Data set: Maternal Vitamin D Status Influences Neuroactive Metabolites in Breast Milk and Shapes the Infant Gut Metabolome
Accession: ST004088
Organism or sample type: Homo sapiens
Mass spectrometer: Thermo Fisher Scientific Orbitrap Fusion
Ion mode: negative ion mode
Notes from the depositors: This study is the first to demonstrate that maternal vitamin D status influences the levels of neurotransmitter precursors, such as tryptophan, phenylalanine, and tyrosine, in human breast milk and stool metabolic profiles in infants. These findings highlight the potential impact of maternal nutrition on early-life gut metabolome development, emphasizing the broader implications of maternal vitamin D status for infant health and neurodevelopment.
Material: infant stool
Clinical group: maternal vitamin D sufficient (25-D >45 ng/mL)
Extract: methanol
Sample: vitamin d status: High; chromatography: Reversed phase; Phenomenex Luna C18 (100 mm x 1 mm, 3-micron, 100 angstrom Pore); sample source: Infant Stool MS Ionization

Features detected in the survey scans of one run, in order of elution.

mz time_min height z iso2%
145.051 12.05 1.4e5 - -
207.931 12.05 1.3e5 - -
377.121 12.06 2.6e4 1 24
117.019 12.06 5.7e4 - -
295.079 12.06 4.5e4 - -
112.986 12.07 4.1e4 - -
121.029 12.07 3.9e4 - -
214.072 12.07 2.1e4 - -
309.095 12.09 4.4e4 1 -
117.056 12.10 3.5e4 - -
112.986 12.11 4.0e4 - -
264.955 12.11 2.8e4 - -
121.041 12.12 1.4e5 1 -
117.019 12.12 5.7e4 - -
331.068 12.12 2.2e4 - -
548.210 12.15 1.1e5 - -
113.024 12.15 3.3e4 - -
202.072 12.15 2.4e4 - -
198.077 12.16 2.3e4 - -
273.109 12.16 1.2e5 1 -
117.929 12.16 3.8e4 - -
549.213 12.17 3.0e4 1 -
121.029 12.19 3.3e4 - -
117.019 12.21 5.7e4 1 -
202.072 12.25 2.1e4 - -
144.067 12.26 5.9e4 - -
128.035 12.26 4.3e4 - -
121.029 12.27 3.1e4 - -
216.980 12.28 4.4e4 1 34
332.020 12.28 3.3e4 1 -
185.043 12.28 2.5e4 - -
405.206 12.29 3.6e4 1 -
430.104 12.29 2.0e4 - -
189.077 12.30 6.3e4 1 -
128.035 12.30 4.6e4 1 -
217.072 12.30 3.1e4 - -
257.101 12.30 2.4e4 - -
358.046 12.30 2.0e4 - -
149.028 12.32 9.7e4 - -
591.333 12.32 2.7e4 - -
117.058 12.32 2.4e4 - -
144.067 12.34 6.9e4 - -
326.038 12.35 4.7e4 - -
229.072 12.36 4.9e4 - -
143.035 12.36 4.6e4 - -
144.067 12.37 7.9e4 1 -
305.968 12.37 7.3e4 - -
121.029 12.38 3.6e4 - -
370.152 12.39 2.0e4 1 -
144.067 12.40 7.6e4 - -
328.151 12.40 3.7e4 - -
261.125 12.41 1.4e5 - -
161.082 12.41 3.3e4 1 -
143.035 12.42 9.5e4 1 -
117.929 12.43 4.2e4 - -
445.246 12.43 3.6e4 1 -
438.134 12.43 2.4e4 1 -
449.233 12.43 3.3e4 - -
267.099 12.47 2.2e4 - -
176.039 12.50 7.3e4 - -
117.019 12.50 5.6e4 - -
157.051 12.50 5.1e4 1 -
135.045 12.50 2.7e4 - -
117.929 12.51 4.2e4 - -
143.071 12.51 2.0e4 - -
325.973 12.52 6.8e4 1 -
293.101 12.52 6.1e4 - -
139.007 12.52 2.6e4 - -
240.051 12.53 9.1e4 1 -
163.040 12.53 3.8e4 - -
194.049 12.53 3.2e4 - -
354.032 12.54 4.6e4 1 12
284.125 12.54 2.0e4 - -
337.140 12.55 4.2e4 1 -
121.029 12.55 3.3e4 - -
187.061 12.55 2.2e4 - -
391.137 12.55 5.7e4 - -
392.031 12.55 3.0e4 - -
229.156 12.57 8.8e4 1 -
194.049 12.57 6.3e4 - -
188.093 12.58 4.4e4 - -
279.048 12.59 8.3e4 - -
117.019 12.59 6.0e4 - -
229.119 12.59 5.8e4 - -
174.956 12.59 4.6e4 - -
300.135 12.60 1.1e5 - -
117.929 12.61 4.6e4 - -
456.225 12.62 9.7e4 1 -
435.171 12.62 6.5e4 1 -
121.029 12.63 3.5e4 - -
341.081 12.63 2.9e4 1 -
116.072 12.64 7.6e4 - -
112.986 12.64 4.6e4 - -
232.119 12.65 4.6e4 - -
337.053 12.66 3.7e4 1 -
246.098 12.68 1.3e5 1 -
194.049 12.68 1.2e5 - -
369.178 12.68 3.5e4 1 -
223.081 12.68 3.0e4 - -
117.019 12.69 5.0e4 - -
229.098 12.70 2.4e4 - -
304.122 12.71 1.1e5 - -
349.010 12.71 9.7e4 1 -
317.171 12.72 2.7e4 1 -
280.083 12.73 9.6e4 1 -
303.005 12.73 6.7e4 1 -
258.007 12.73 2.1e4 - -
117.019 12.73 5.7e4 1 -
117.929 12.73 4.5e4 - -
226.070 12.73 2.5e4 - -
304.012 12.74 2.0e4 - -
424.155 12.76 5.4e4 1 -
288.128 12.76 4.6e4 - -
303.135 12.76 3.2e4 1 -
432.225 12.77 6.3e4 - -
482.230 12.77 5.1e4 1 -
387.232 12.78 4.3e4 1 -
198.077 12.79 7.8e4 1 -
117.019 12.80 6.0e4 - -
116.072 12.80 8.8e4 - -
607.235 12.80 2.7e4 - -
198.077 12.81 8.6e4 - -
263.140 12.82 2.8e4 - -
142.051 12.82 2.6e4 - -
334.977 12.84 4.0e4 - -
429.251 12.84 2.7e4 - -
380.982 12.84 2.4e4 - -
516.229 12.85 2.4e4 - -
148.044 12.85 2.1e4 - -
309.119 12.85 2.0e4 - -
248.060 12.87 1.2e5 1 6
117.929 12.87 4.9e4 - -
339.166 12.88 3.0e4 1 -
455.157 12.88 2.2e4 1 -
230.049 12.89 5.1e4 1 -
182.046 12.89 4.0e4 1 -
372.973 12.90 2.7e4 1 -
236.926 12.90 2.0e4 - -
485.188 12.91 3.1e4 1 -
321.145 12.93 2.8e4 1 -
320.117 12.95 8.2e4 1 -
261.851 12.95 3.2e4 - -
287.077 12.96 2.1e4 - -
332.100 12.97 5.1e4 1 -
117.929 12.97 5.0e4 - -
255.089 12.98 3.1e4 1 -
138.020 12.98 2.5e4 - -
375.131 12.98 1.1e5 1 -
145.051 12.99 5.7e4 - -
443.266 13.00 2.2e4 - -
243.171 13.01 4.6e4 1 -
121.029 13.01 3.7e4 1 -
233.155 13.02 2.7e4 - -
117.019 13.02 6.1e4 - -
352.853 13.03 1.1e5 - -
340.054 13.04 7.6e4 - -
237.930 13.04 2.0e4 - -
233.931 13.05 6.5e4 1 -
117.019 13.06 6.1e4 - -
337.140 13.07 7.1e4 1 -
293.124 13.07 4.9e4 1 -
112.986 13.07 4.8e4 - -
353.145 13.07 2.2e4 - -
147.012 13.07 5.6e4 1 -
343.166 13.08 5.6e4 - -
309.856 13.08 2.1e4 - -
534.276 13.09 9.2e4 1 -
131.071 13.09 4.1e4 - -
137.024 13.09 3.2e4 - -
145.051 13.10 5.0e4 - -
325.072 13.10 4.6e4 - -
338.037 13.11 1.1e5 1 10
335.125 13.11 3.0e4 1 -
383.192 13.11 2.4e4 - -
121.029 13.13 3.8e4 - -
451.212 13.13 2.5e4 - -
548.291 13.13 8.8e4 1 7
117.929 13.13 4.7e4 - -
159.066 13.15 7.5e4 - -
121.029 13.15 3.9e4 - -
623.308 13.16 3.8e4 1 -
179.035 13.17 4.8e4 1 -
541.259 13.17 2.1e4 - -
147.012 13.18 6.2e4 - -
455.157 13.18 5.1e4 1 -
112.986 13.18 4.8e4 - -
218.046 13.18 3.0e4 - -
188.093 13.19 2.2e4 - -
308.028 13.20 2.1e4 - -
159.066 13.22 1.2e5 - -
236.093 13.22 7.9e4 1 -
117.019 13.25 6.3e4 - -
144.067 13.27 5.7e4 - -
433.238 13.27 7.1e4 - -
261.088 13.27 2.9e4 1 -
341.968 13.28 3.3e4 1 -
117.929 13.29 4.7e4 - -
131.071 13.30 4.1e4 - -
397.171 13.30 2.7e4 1 -
427.218 13.30 2.2e4 1 -
145.051 13.31 4.6e4 - -
277.156 13.31 2.6e4 1 -
241.119 13.32 5.2e4 - -
316.166 13.33 2.6e4 - -
190.051 13.33 2.5e4 - -
477.264 13.34 6.4e4 1 7
202.072 13.34 2.0e4 - -
117.929 13.35 5.0e4 - -
230.013 13.36 2.2e4 - -
209.046 13.41 6.4e4 - -
345.109 13.43 3.6e4 1 -
263.104 13.44 1.3e5 1 -
501.264 13.44 7.7e4 1 -
117.019 13.44 5.9e4 - -
611.157 13.44 5.3e4 1 -
131.071 13.44 6.1e4 1 -
112.986 13.44 5.4e4 - -
115.040 13.44 4.9e4 - -
211.098 13.46 2.4e4 - -
566.159 13.47 2.4e4 - -
547.241 13.48 3.7e4 - -
471.244 13.48 2.3e4 1 -
202.072 13.49 2.8e4 - -
165.019 13.49 4.6e4 - -
171.066 13.52 5.4e4 1 -
439.147 13.52 4.1e4 - -
351.156 13.52 3.5e4 1 -
117.929 13.53 5.2e4 - -
198.077 13.53 2.5e4 - -
215.092 13.54 6.1e4 - -
393.141 13.54 2.1e4 - -
192.929 13.55 2.2e4 - -
115.040 13.56 4.3e4 - -
260.114 13.56 8.4e4 1 -
131.071 13.56 4.7e4 - -
117.929 13.56 4.6e4 - -
301.140 13.56 3.7e4 - -
363.119 13.58 2.4e4 1 -
406.136 13.59 2.4e4 1 -
144.067 13.60 6.4e4 - -
172.098 13.61 1.0e5 - -
115.040 13.62 4.4e4 - -
117.019 13.62 5.5e4 - -
117.929 13.62 4.8e4 - -
239.903 13.63 2.0e4 - -
416.198 13.64 2.7e4 - -
225.897 13.66 2.4e4 - -
333.145 13.67 1.2e5 1 -
174.956 13.67 5.5e4 - -
352.028 13.67 4.0e4 1 -
117.019 13.69 6.2e4 - -
117.929 13.69 5.2e4 - -
114.934 13.69 2.2e4 - -
204.070 13.70 7.8e4 - -
353.135 13.70 4.3e4 - -
455.193 13.73 9.1e4 1 5
637.287 13.73 5.0e4 - -
112.986 13.73 4.9e4 - -
117.929 13.73 4.7e4 - -
204.070 13.74 1.3e5 1 5
270.048 13.74 7.8e4 1 10
115.040 13.76 4.4e4 - -
145.051 13.76 4.3e4 - -
207.931 13.76 1.2e5 1 -
209.046 13.76 2.6e4 - -
389.133 13.78 3.4e4 - -
117.929 13.79 4.6e4 - -
145.051 13.79 4.2e4 1 -
136.077 13.79 2.8e4 - -
304.119 13.79 2.7e4 1 -
466.068 13.79 1.1e5 1 5
182.082 13.79 1.1e5 1 -
207.931 13.79 1.1e5 1 -
112.986 13.79 4.6e4 - -
357.122 13.79 3.1e4 - -
138.056 13.79 3.1e4 - -
303.135 13.81 1.4e5 1 -
221.046 13.81 1.2e5 1 -
319.130 13.81 5.8e4 - -
643.298 13.81 5.4e4 1 9
459.253 13.82 2.3e4 - -
127.076 13.82 2.0e4 - -
202.108 13.82 2.0e4 - -
290.103 13.82 2.0e4 - -
145.051 13.83 4.6e4 - -
493.146 13.84 1.2e5 1 -
117.019 13.84 5.5e4 - -
130.087 13.84 5.0e4 - -
494.251 13.85 3.4e4 1 -
421.070 13.87 1.2e5 1 6
307.856 13.87 1.2e5 - -
338.859 13.87 5.9e4 - -
643.222 13.87 5.6e4 1 32
102.949 13.87 5.0e4 - -
318.028 13.87 3.8e4 - -
123.946 13.87 3.2e4 - -
132.868 13.87 3.0e4 - -
442.190 13.87 3.0e4 - -
533.360 13.87 3.0e4 1 -
188.933 13.87 2.2e4 - -
340.854 13.87 2.1e4 - -
203.937 13.87 3.0e4 - -
231.932 13.88 4.9e4 - -
130.087 13.89 5.5e4 1 -
132.075 13.89 2.9e4 - -
587.287 13.90 2.9e4 - -
117.056 13.90 6.3e4 - -
117.019 13.90 5.5e4 - -
243.135 13.92 3.1e4 - -
625.279 13.93 5.3e4 1 34
611.284 13.93 2.6e4 1 -
453.224 13.94 4.6e4 1 -
212.093 13.95 7.8e4 1 -
589.275 13.95 3.3e4 1 -
262.112 13.98 2.5e4 1 -
144.045 13.99 7.0e4 - -
468.246 13.99 5.1e4 1 -
131.074 14.01 6.1e4 - -
131.493 14.03 2.9e4 - -
130.651 14.03 2.7e4 - -
314.066 14.04 3.2e4 1 -
328.062 14.05 1.3e5 1 3
208.062 14.05 8.1e4 - -
449.148 14.05 2.7e4 1 66
189.039 14.05 2.5e4 - -
271.136 14.05 2.4e4 - -
524.276 14.05 2.0e4 - -
173.082 14.06 1.3e5 - -
285.132 14.06 1.0e5 1 3
363.074 14.07 2.6e4 - -
272.000 14.07 3.3e4 - -
113.061 14.07 2.3e4 - -
448.140 14.08 4.3e4 - -
335.125 14.08 4.3e4 - -
304.176 14.08 2.5e4 - -
190.051 14.08 2.3e4 - -
264.154 14.08 2.2e4 - -
436.191 14.08 2.1e4 1 -
131.068 14.10 8.5e4 - -
199.059 14.10 6.7e4 - -
172.040 14.10 2.8e4 - -
431.182 14.11 2.7e4 1 -
131.068 14.11 2.4e4 - -
230.996 14.12 7.1e4 - -
232.997 14.12 2.6e4 - -
129.056 14.13 9.5e4 - -
437.229 14.13 5.5e4 - -
261.029 14.14 2.0e4 - -
358.072 14.15 2.9e4 - -
165.019 14.18 6.9e4 - -
117.056 14.18 6.4e4 - -
144.067 14.19 5.6e4 - -
323.161 14.19 5.2e4 - -
117.929 14.19 4.3e4 - -
294.098 14.19 7.3e4 - -
112.986 14.20 4.5e4 - -
318.004 14.20 2.1e4 - -
317.150 14.21 6.9e4 - -
115.040 14.21 3.6e4 - -
117.019 14.22 6.0e4 - -
277.119 14.22 2.6e4 1 -
440.132 14.23 7.3e4 1 -
117.929 14.23 4.6e4 1 -
145.051 14.23 4.2e4 - -
290.103 14.23 3.3e4 1 -
207.931 14.25 1.0e5 - -
631.277 14.26 1.2e5 1 7
233.931 14.26 4.8e4 - -
273.125 14.26 4.4e4 1 -
168.067 14.26 2.3e4 - -
427.179 14.26 9.0e4 1 -
117.056 14.26 6.5e4 1 -
115.040 14.26 4.0e4 - -
376.180 14.26 2.7e4 1 -
117.019 14.27 5.6e4 - -
451.208 14.28 4.5e4 1 -
139.076 14.29 3.9e4 - -
145.051 14.30 3.9e4 - -
327.988 14.30 3.1e4 - -
207.931 14.31 1.0e5 1 -
351.156 14.31 2.6e4 - -
543.298 14.32 4.4e4 1 -
255.135 14.33 1.1e5 1 -
559.215 14.33 9.0e4 1 -
236.930 14.34 3.3e4 - -
493.146 14.34 8.9e4 1 -
145.051 14.35 4.4e4 - -
217.108 14.36 2.6e4 - -
278.070 14.39 2.3e4 - -
364.012 14.39 2.0e4 - -
535.375 14.40 8.0e4 1 8
603.282 14.40 4.7e4 1 -
464.219 14.40 4.4e4 1 -
363.004 14.40 4.0e4 - -
461.269 14.40 2.8e4 1 -
189.077 14.40 2.6e4 - -
239.049 14.40 2.5e4 - -
505.295 14.42 2.3e4 - -
192.067 14.43 5.2e4 1 -
450.297 14.43 3.0e4 1 -
